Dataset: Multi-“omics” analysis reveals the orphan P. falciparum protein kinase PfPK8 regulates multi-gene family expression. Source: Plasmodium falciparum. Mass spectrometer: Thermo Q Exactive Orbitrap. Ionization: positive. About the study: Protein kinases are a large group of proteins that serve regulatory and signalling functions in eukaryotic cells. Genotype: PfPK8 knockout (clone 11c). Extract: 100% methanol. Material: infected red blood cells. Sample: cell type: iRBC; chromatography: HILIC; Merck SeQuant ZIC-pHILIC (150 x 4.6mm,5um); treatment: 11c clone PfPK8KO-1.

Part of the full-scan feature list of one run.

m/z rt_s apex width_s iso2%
426.975 1686 2.0e5 11 -
146.100 1686 1.8e5 8 -
141.091 1686 1.5e5 16 -
130.086 1686 1.4e5 8 -
115.075 1687 2.4e5 15 -
150.113 1687 1.8e5 12 -
155.107 1687 1.7e5 6 -
305.252 1687 1.6e5 5 -
288.253 1688 3.7e5 14 -
177.055 1688 3.1e5 11 -
133.072 1688 2.5e5 7 -
244.154 1688 2.2e5 11 -
196.133 1688 1.8e5 16 -
102.091 1689 4.5e5 15 -
173.128 1689 1.9e5 10 -
391.794 1689 1.8e5 6 -
280.162 1690 5.9e5 13 -
186.149 1690 5.0e5 18 -
175.096 1690 3.9e5 11 -
214.180 1690 3.5e5 12 -
194.118 1690 3.3e5 24 -
159.157 1690 2.4e5 8 -
334.186 1690 2.4e5 15 -
276.181 1690 1.5e5 9 -
215.128 1691 3.9e5 9 -
169.086 1691 3.4e5 15 -
277.731 1691 3.3e5 12 -
123.080 1691 3.0e5 9 -
232.154 1691 2.8e5 11 -
181.122 1691 2.6e5 9 -
227.139 1691 2.5e5 9 -
350.923 1691 2.4e5 8 -
354.239 1691 2.3e5 13 -
195.138 1691 2.2e5 9 -
159.113 1691 2.0e5 6 -
502.363 1691 1.3e5 7 -
476.327 1692 6.5e5 7 -
248.149 1692 3.7e5 17 -
413.346 1692 3.2e5 8 -
234.077 1692 3.2e5 22 -
336.201 1692 1.3e5 6 -
97.065 1692 1.3e5 6 -
497.337 1693 1.4e6 15 -
304.249 1693 9.6e5 13 -
412.797 1693 8.1e5 21 -
116.107 1693 7.7e5 21 -
349.766 1693 6.5e5 9 -
394.313 1693 6.5e5 10 -
343.154 1693 6.0e5 9 -
230.175 1693 5.9e5 9 -
243.207 1693 5.5e5 21 -
114.091 1693 5.2e5 20 -
229.191 1693 5.0e5 20 -
340.180 1693 4.6e5 4 -
250.051 1693 4.0e5 22 -
399.251 1693 4.0e5 15 -
171.102 1693 3.9e5 5 -
428.336 1693 3.8e5 14 -
188.128 1693 3.6e5 9 -
316.285 1693 3.6e5 9 -
244.190 1693 3.4e5 6 -
370.296 1693 3.4e5 8 -
212.164 1693 3.2e5 13 -
318.191 1693 3.2e5 10 -
133.086 1693 3.1e5 8 -
347.751 1693 3.1e5 6 -
400.244 1693 1.8e5 8 -
199.152 1693 1.7e5 11 -
196.105 1693 1.7e5 8 -
245.150 1693 1.7e5 13 -
398.326 1694 1.2e6 13 -
384.311 1694 8.9e5 10 -
217.107 1694 7.1e5 21 -
234.134 1694 5.2e5 15 -
187.144 1694 4.6e5 7 -
170.154 1694 4.1e5 11 -
314.250 1694 3.6e5 6 -
219.187 1694 3.3e5 10 -
111.080 1694 1.3e5 9 -
213.160 1695 9.2e5 27 -
221.175 1695 7.4e5 20 -
363.290 1695 5.4e5 5 -
199.169 1695 4.8e5 12 -
342.260 1695 4.8e5 5 -
397.284 1695 4.2e5 11 -
172.133 1695 4.2e5 8 -
329.244 1695 3.6e5 19 -
298.273 1695 3.4e5 6 -
287.222 1695 3.3e5 11 -
299.234 1695 2.3e5 16 -
156.138 1695 2.0e5 14 -
144.102 1695 1.9e5 14 -
410.336 1695 1.8e5 10 -
414.321 1695 1.8e5 8 -
222.149 1695 1.4e5 8 -
352.305 1695 1.4e5 9 -
315.227 1695 1.3e5 12 -
274.164 1695 1.3e5 10 -
412.342 1696 1.1e6 11 -
354.301 1696 6.5e5 8 -
142.123 1696 6.0e5 8 -
163.075 1696 4.6e5 17 -
620.483 1696 4.5e5 6 -
368.316 1696 4.2e5 12 -
205.086 1696 3.9e5 11 -
347.248 1696 9.3e5 5 -
249.136 1696 4.8e5 19 -
354.284 1696 4.5e5 12 -
340.098 1696 4.2e5 7 -
317.243 1696 4.1e5 19 -
472.324 1696 3.1e5 5 -
360.181 1697 8.1e5 15 -
257.150 1697 2.4e5 21 -
350.254 1697 1.9e5 7 -
231.170 1698 1.3e6 37 -
227.200 1698 6.7e5 11 -
790.558 1698 5.7e5 5 -
401.321 1698 4.6e5 8 -
470.441 1698 4.0e5 8 -
214.144 1698 2.4e5 9 -
340.806 1699 1.4e6 10 -
679.636 1699 1.3e6 8 -
453.256 1699 9.1e5 6 -
454.415 1699 6.6e5 7 -
744.555 1699 5.8e5 13 -
311.233 1699 5.7e5 19 -
213.178 1699 5.6e5 8 -
201.160 1699 5.4e5 8 -
194.154 1699 3.0e5 19 -
385.315 1699 2.3e5 13 -
362.240 1700 2.2e5 7 -
211.144 1701 7.0e5 23 -
182.154 1701 2.8e5 12 -
247.165 1702 1.4e6 37 -
340.327 1702 1.4e6 8 -
718.537 1702 1.4e6 9 -
351.751 1702 1.3e6 7 -
627.431 1702 1.0e6 6 -
301.248 1702 8.2e5 16 -
208.170 1702 6.6e5 8 -
461.341 1702 4.4e5 6 -
225.160 1702 4.1e5 19 -
85.064 1703 9.4e5 40 -
229.155 1703 9.2e5 36 -
461.857 1703 8.3e5 8 -
226.180 1703 7.5e5 8 -
619.479 1703 7.3e5 5 -
314.245 1703 6.5e5 4 -
473.334 1703 6.4e5 5 -
340.427 1703 6.2e5 10 -
171.149 1703 6.0e5 6 -
169.876 1703 6.0e5 21 -
323.233 1703 5.7e5 13 -
499.404 1703 5.5e5 21 -
111.044 1703 4.7e5 17 -
163.133 1703 2.9e5 22 -
352.253 1703 2.5e5 16 -
173.129 1703 2.0e5 5 -
746.569 1704 1.4e6 24 -
314.220 1704 8.2e5 9 -
452.359 1704 6.1e5 15 -
226.144 1704 5.6e5 10 -
359.237 1705 1.2e6 12 -
183.078 1705 6.2e5 12 -
324.228 1705 6.0e5 14 -
331.755 1706 1.4e6 42 -
403.270 1706 1.3e6 28 -
113.334 1706 8.0e5 31 -
209.165 1706 7.4e5 21 -
703.499 1706 5.8e5 9 -
97.684 1706 2.9e5 39 -
230.139 1706 2.7e5 7 -
199.152 1706 2.1e5 26 -
227.677 1706 1.1e6 16 -
343.306 1706 1.0e6 18 -
457.339 1706 8.1e5 24 -
347.751 1706 7.4e5 11 -
385.244 1706 3.2e5 8 -
272.197 1707 1.0e6 18 -
717.466 1708 1.3e6 19 -
446.323 1708 7.7e5 25 -
130.123 1708 5.3e5 15 -
215.165 1708 3.2e5 11 -
194.118 1708 2.6e5 8 -
442.347 1709 1.2e6 29 -
453.432 1709 1.1e6 5 -
679.671 1709 7.5e5 14 -
491.301 1709 6.7e5 13 -
227.151 1709 5.6e5 4 -
683.521 1709 5.0e5 22 -
328.260 1709 3.1e5 23 -
628.437 1709 2.4e5 19 -
299.235 1709 2.1e5 8 -
372.268 1710 1.5e6 31 -
362.789 1710 1.3e6 23 -
451.328 1710 1.1e6 29 -
454.278 1710 8.8e5 5 -
677.496 1710 8.3e5 24 -
475.872 1710 5.9e5 4 -
413.299 1710 5.5e5 9 -
